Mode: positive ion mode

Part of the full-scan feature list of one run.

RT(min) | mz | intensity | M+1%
1.37 | 138.056 | 1.0e1 | -
1.38 | 102.059 | 1.2e1 | -
1.40 | 182.092 | 1.1e1 | -
1.40 | 158.969 | 1.1e1 | -
1.40 | 141.968 | 3.0e1 | -
1.40 | 134.045 | 2.3e1 | -
1.43 | 104.059 | 3.0e1 | -
1.43 | 141.964 | 2.9e1 | -
1.43 | 396.042 | 1.4e1 | -
1.43 | 152.057 | 1.1e1 | -
1.44 | 307.089 | 1.2e1 | -
1.45 | 203.056 | 1.0e1 | -
1.45 | 314.981 | 1.5e1 | -
1.45 | 423.012 | 1.0e1 | -
1.47 | 189.049 | 2.3e1 | -
1.47 | 382.018 | 1.3e1 | -
1.48 | 449.987 | 6.1e1 | -
1.49 | 125.027 | 6.1e1 | -
1.49 | 227.026 | 4.1e1 | -
1.49 | 148.064 | 4.1e1 | -
1.49 | 170.025 | 2.6e1 | -
1.50 | 141.024 | 5.7e1 | -
1.50 | 187.029 | 2.8e1 | -
1.50 | 421.033 | 2.4e1 | -
1.50 | 134.048 | 1.8e1 | -
1.51 | 245.006 | 2.7e1 | -
1.51 | 407.041 | 5.4e1 | -
1.51 | 442.990 | 3.1e1 | -
1.51 | 682.913 | 1.7e1 | -
1.52 | 175.031 | 5.7e1 | -
1.52 | 147.035 | 5.5e1 | -
1.52 | 215.025 | 4.6e1 | -
1.52 | 248.037 | 2.7e1 | -
1.52 | 187.112 | 2.0e1 | -
1.52 | 115.044 | 1.2e1 | -
1.53 | 147.081 | 1.4e1 | -
1.54 | 674.204 | 2.6e1 | -
1.55 | 568.146 | 1.9e1 | -
1.55 | 116.071 | 1.3e1 | -
1.56 | 365.109 | 1.7e1 | -
1.56 | 363.558 | 9.1e0 | -
1.56 | 229.163 | 5.5e1 | -
1.56 | 120.069 | 1.1e1 | -
1.57 | 348.079 | 3.8e1 | -
1.58 | 396.037 | 1.4e1 | -
1.58 | 155.006 | 1.4e1 | -
1.59 | 346.133 | 1.9e1 | -
1.60 | 346.123 | 1.6e1 | -
1.60 | 185.965 | 1.4e1 | -
1.60 | 143.967 | 1.1e1 | -
1.61 | 113.030 | 9.5e0 | -
1.62 | 153.047 | 1.3e1 | -
1.64 | 256.970 | 1.1e1 | -
1.65 | 229.154 | 2.3e1 | -
1.65 | 211.972 | 1.5e1 | -
1.66 | 157.022 | 1.4e1 | -
1.66 | 643.167 | 1.0e1 | -
1.67 | 381.086 | 4.6e1 | -
1.67 | 121.066 | 1.0e1 | -
1.69 | 128.959 | 1.6e1 | -
1.70 | 136.082 | 1.9e1 | -
1.72 | 158.966 | 2.0e1 | -
1.73 | 141.967 | 6.0e1 | -
1.73 | 143.965 | 1.6e1 | -
1.74 | 155.009 | 2.4e1 | -
1.78 | 145.935 | 9.1e0 | -
1.78 | 143.962 | 1.3e1 | -
1.79 | 124.054 | 4.6e1 | -
1.80 | 102.058 | 9.1e0 | -
1.81 | 696.088 | 4.7e1 | -
1.81 | 538.139 | 3.7e1 | -
1.81 | 313.574 | 1.9e1 | -
1.81 | 172.068 | 1.2e1 | -
1.82 | 385.095 | 4.1e1 | -
1.82 | 290.573 | 1.8e1 | -
1.83 | 277.080 | 2.2e1 | -
1.84 | 128.958 | 1.6e1 | -
1.84 | 115.965 | 1.0e1 | -
1.84 | 102.097 | 2.0e1 | -
1.84 | 153.086 | 9.1e0 | -
1.87 | 166.065 | 6.1e1 | 13
1.87 | 524.208 | 4.7e1 | 33
1.87 | 594.183 | 1.5e1 | -
1.87 | 145.968 | 1.2e1 | -
1.87 | 145.015 | 1.1e1 | -
1.88 | 275.019 | 3.2e1 | -
1.88 | 205.037 | 3.0e1 | -
1.88 | 219.140 | 2.8e1 | -
1.88 | 298.576 | 2.5e1 | -
1.88 | 217.960 | 1.6e1 | -
1.89 | 152.060 | 5.2e1 | -
1.89 | 119.054 | 5.1e1 | -
1.89 | 666.087 | 3.8e1 | -
1.89 | 355.089 | 3.7e1 | -
1.89 | 275.571 | 2.0e1 | -
1.89 | 616.165 | 9.4e0 | -
1.89 | 290.145 | 1.4e1 | -
1.89 | 184.103 | 1.4e1 | -
1.90 | 241.162 | 5.9e1 | -
1.90 | 159.035 | 1.7e1 | -
1.90 | 213.131 | 1.6e1 | -
1.92 | 170.050 | 3.8e1 | -
1.93 | 188.062 | 1.6e1 | -
1.93 | 159.031 | 1.3e1 | -
1.94 | 169.022 | 3.4e1 | -
1.94 | 158.969 | 1.9e1 | -
1.94 | 102.093 | 1.6e1 | -
1.95 | 141.967 | 5.0e1 | -
1.96 | 130.971 | 1.4e1 | -
1.96 | 449.219 | 1.0e1 | -
1.96 | 139.028 | 1.0e1 | -
1.97 | 133.111 | 3.7e1 | -
1.98 | 267.906 | 1.8e1 | -
2.00 | 158.970 | 3.0e1 | -
2.04 | 474.226 | 3.5e1 | -
2.04 | 288.206 | 3.2e1 | -
2.04 | 447.209 | 1.5e1 | -
2.05 | 385.270 | 1.7e1 | -
2.08 | 128.955 | 2.0e1 | -
2.08 | 317.185 | 9.5e0 | -
2.09 | 239.105 | 2.6e1 | -
2.09 | 102.092 | 1.3e1 | -
2.11 | 241.164 | 4.1e1 | -
2.13 | 316.157 | 1.2e1 | -
2.14 | 276.000 | 9.1e0 | -
2.16 | 422.123 | 2.1e1 | -
2.16 | 478.122 | 4.9e1 | -
2.16 | 203.147 | 3.5e1 | -
2.16 | 241.162 | 2.0e1 | -
2.16 | 145.051 | 1.0e1 | -
2.17 | 464.086 | 1.2e1 | -
2.18 | 128.954 | 1.8e1 | -
2.20 | 568.151 | 5.5e1 | -
2.21 | 155.002 | 1.6e1 | -
2.22 | 130.970 | 2.2e1 | -
2.22 | 128.957 | 2.7e1 | -
2.22 | 150.057 | 2.1e1 | -
2.22 | 299.085 | 1.6e1 | -
2.22 | 114.973 | 1.1e1 | -
2.25 | 186.962 | 1.6e1 | -
2.26 | 306.048 | 2.9e1 | -
2.26 | 155.006 | 2.3e1 | -
2.27 | 160.084 | 5.9e1 | -
2.27 | 351.114 | 5.3e1 | -
2.27 | 491.207 | 2.7e1 | -
2.27 | 296.133 | 2.4e1 | -
2.28 | 130.969 | 2.1e1 | -
2.29 | 253.128 | 2.1e1 | -
2.29 | 115.967 | 1.0e1 | -
2.30 | 538.142 | 5.3e1 | -
2.31 | 158.968 | 3.6e1 | -
2.32 | 109.034 | 1.4e1 | -
2.33 | 283.136 | 5.5e1 | -
2.33 | 388.224 | 3.7e1 | -
2.36 | 297.116 | 1.9e1 | -
2.37 | 158.968 | 4.3e1 | -
2.37 | 215.147 | 3.5e1 | -
2.37 | 162.031 | 1.7e1 | -
2.37 | 275.116 | 1.7e1 | -
2.38 | 179.053 | 4.4e1 | -
2.38 | 128.956 | 2.8e1 | -
2.38 | 350.110 | 1.1e1 | -
2.38 | 185.950 | 9.3e0 | -
2.39 | 166.090 | 1.6e1 | -
2.40 | 171.038 | 1.1e1 | -
2.42 | 321.107 | 5.2e1 | -
2.42 | 121.089 | 2.3e1 | -
2.42 | 250.100 | 1.6e1 | -
2.44 | 375.201 | 1.5e1 | -
2.44 | 111.026 | 1.4e1 | -
2.44 | 169.056 | 5.3e1 | -
2.44 | 187.068 | 3.5e1 | -
2.44 | 215.151 | 2.0e1 | -
2.44 | 130.055 | 1.2e1 | -
2.45 | 130.969 | 2.0e1 | -
2.46 | 102.096 | 2.0e1 | -
2.48 | 158.971 | 4.7e1 | -
2.48 | 348.189 | 1.7e1 | -
2.49 | 116.076 | 2.4e1 | -
2.50 | 247.973 | 2.7e1 | -
2.51 | 189.963 | 1.9e1 | -
2.51 | 376.188 | 1.7e1 | -
2.51 | 320.198 | 1.0e1 | -
2.54 | 155.008 | 2.9e1 | -
2.55 | 149.064 | 5.9e1 | -
2.55 | 103.059 | 4.6e1 | -
2.55 | 322.226 | 3.2e1 | -
2.55 | 128.956 | 2.3e1 | -
2.55 | 452.177 | 4.1e1 | -
2.55 | 276.169 | 1.3e1 | -
2.57 | 186.954 | 1.4e1 | -
2.58 | 130.971 | 2.7e1 | -
2.58 | 379.173 | 2.6e1 | -
2.58 | 745.388 | 2.6e1 | -
2.58 | 201.131 | 9.7e0 | -
2.59 | 344.096 | 4.7e1 | -
2.59 | 435.173 | 2.1e1 | -
2.59 | 288.213 | 1.1e1 | -
2.60 | 128.961 | 2.8e1 | -
2.61 | 155.010 | 2.5e1 | -
